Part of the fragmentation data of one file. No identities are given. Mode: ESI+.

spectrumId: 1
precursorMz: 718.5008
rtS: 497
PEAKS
718.501: 31
661.519: 56
660.517: 138
645.433: 51
644.429: 149
629.494: 416
628.491: 999
623.448: 61
622.444: 167
607.512: 95
606.509: 231
589.502: 84
588.499: 200
481.366: 84
END

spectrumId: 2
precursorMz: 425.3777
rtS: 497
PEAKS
425.377: 999
END

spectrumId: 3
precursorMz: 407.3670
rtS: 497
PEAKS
407.367: 999
END

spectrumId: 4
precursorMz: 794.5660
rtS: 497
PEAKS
794.566: 999
END

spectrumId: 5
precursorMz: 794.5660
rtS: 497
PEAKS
794.567: 999
END

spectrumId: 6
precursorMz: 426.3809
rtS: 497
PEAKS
426.381: 333
425.378: 999
END

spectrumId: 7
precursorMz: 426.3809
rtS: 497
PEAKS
426.381: 999
81.070: 821
END

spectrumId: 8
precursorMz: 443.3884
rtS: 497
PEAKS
443.388: 999
END

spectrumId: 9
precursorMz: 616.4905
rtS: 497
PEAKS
616.490: 999
END

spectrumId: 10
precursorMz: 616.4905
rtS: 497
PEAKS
616.492: 999
94.065: 194
82.065: 128
END

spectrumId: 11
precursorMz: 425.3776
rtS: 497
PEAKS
425.378: 999
END

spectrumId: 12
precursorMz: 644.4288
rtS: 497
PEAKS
626.477: 669
585.354: 999
461.361: 415
146.982: 760
86.097: 566
END

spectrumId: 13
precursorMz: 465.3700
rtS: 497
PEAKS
465.370: 999
END

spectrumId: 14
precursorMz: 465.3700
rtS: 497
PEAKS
465.370: 999
51.708: 50
END

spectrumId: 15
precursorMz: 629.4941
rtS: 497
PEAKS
629.494: 999
611.478: 7
372.102: 13
371.101: 9
356.070: 7
223.064: 5
70.057: 10
69.944: 49
END

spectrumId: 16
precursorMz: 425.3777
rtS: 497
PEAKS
425.378: 999
END

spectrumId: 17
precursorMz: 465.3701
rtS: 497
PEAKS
465.371: 999
51.708: 50
END

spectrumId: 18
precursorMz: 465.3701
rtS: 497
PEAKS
465.371: 999
51.708: 49
END

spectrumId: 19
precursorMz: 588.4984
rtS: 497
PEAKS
588.498: 999
END

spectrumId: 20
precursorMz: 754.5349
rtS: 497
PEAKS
754.535: 749
646.434: 80
645.430: 344
644.427: 999
END

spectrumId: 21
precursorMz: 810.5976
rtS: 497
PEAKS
810.598: 56
645.430: 126
644.427: 365
629.494: 405
628.491: 999
623.447: 90
622.444: 250
END

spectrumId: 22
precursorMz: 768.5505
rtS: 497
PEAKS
768.551: 270
496.348: 33
495.344: 106
467.376: 56
466.373: 313
465.370: 999
END

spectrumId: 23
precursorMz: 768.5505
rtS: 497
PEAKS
768.551: 999
192.039: 61
85.395: 49
END

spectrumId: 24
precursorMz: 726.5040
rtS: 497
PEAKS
726.504: 999
END

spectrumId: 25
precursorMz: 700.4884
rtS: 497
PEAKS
700.488: 999
END

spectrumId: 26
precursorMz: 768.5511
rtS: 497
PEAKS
768.552: 999
85.395: 49
END

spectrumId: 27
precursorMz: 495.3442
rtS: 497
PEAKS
495.339: 999
END

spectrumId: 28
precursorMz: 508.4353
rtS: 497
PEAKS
508.436: 999
END

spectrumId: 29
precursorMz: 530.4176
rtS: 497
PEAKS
530.418: 999
58.936: 49
END

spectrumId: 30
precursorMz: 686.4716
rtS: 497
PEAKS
686.472: 999
END

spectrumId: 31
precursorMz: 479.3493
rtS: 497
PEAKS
479.348: 999
END

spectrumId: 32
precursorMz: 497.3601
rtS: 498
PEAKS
497.358: 999
479.352: 95
END

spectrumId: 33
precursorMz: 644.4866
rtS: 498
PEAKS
644.491: 999
626.476: 21
585.353: 59
556.397: 15
461.360: 24
439.379: 16
146.982: 56
86.096: 23
END

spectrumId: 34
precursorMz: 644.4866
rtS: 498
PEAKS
644.488: 999
71.610: 47
END

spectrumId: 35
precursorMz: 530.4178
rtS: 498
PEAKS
530.419: 999
58.936: 50
END

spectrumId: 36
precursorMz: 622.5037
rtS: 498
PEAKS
604.493: 527
184.073: 999
END

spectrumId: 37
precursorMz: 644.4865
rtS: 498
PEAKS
644.488: 999
626.476: 52
585.352: 17
146.982: 17
END

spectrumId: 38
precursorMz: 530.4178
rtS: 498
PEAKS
530.419: 999
58.936: 50
END

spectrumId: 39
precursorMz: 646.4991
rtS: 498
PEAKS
646.499: 122
644.486: 999
623.507: 122
622.503: 259
532.424: 55
531.421: 258
530.418: 803
509.439: 74
508.436: 249
END

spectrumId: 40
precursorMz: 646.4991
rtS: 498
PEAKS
646.496: 999
71.834: 38
END

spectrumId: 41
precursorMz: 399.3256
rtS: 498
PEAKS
399.325: 999
END

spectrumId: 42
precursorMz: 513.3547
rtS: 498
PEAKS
513.355: 999
END

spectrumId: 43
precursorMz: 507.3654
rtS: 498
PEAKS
507.365: 999
490.425: 46
59.049: 109
56.374: 48
END

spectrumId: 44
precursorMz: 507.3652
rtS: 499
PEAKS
507.366: 999
490.426: 61
178.122: 46
82.065: 47
59.049: 131
END

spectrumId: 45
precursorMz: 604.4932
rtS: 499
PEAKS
604.493: 999
END

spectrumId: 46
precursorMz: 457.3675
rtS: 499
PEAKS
457.367: 999
END

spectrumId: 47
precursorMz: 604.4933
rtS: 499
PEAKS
586.492: 999
END

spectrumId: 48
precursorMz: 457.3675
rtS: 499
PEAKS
457.366: 999
439.357: 294
END

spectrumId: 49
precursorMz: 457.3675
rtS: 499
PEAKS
457.367: 999
END

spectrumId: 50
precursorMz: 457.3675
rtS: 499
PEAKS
457.367: 999
439.357: 291
END

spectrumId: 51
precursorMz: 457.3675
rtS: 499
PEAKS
457.368: 999
END
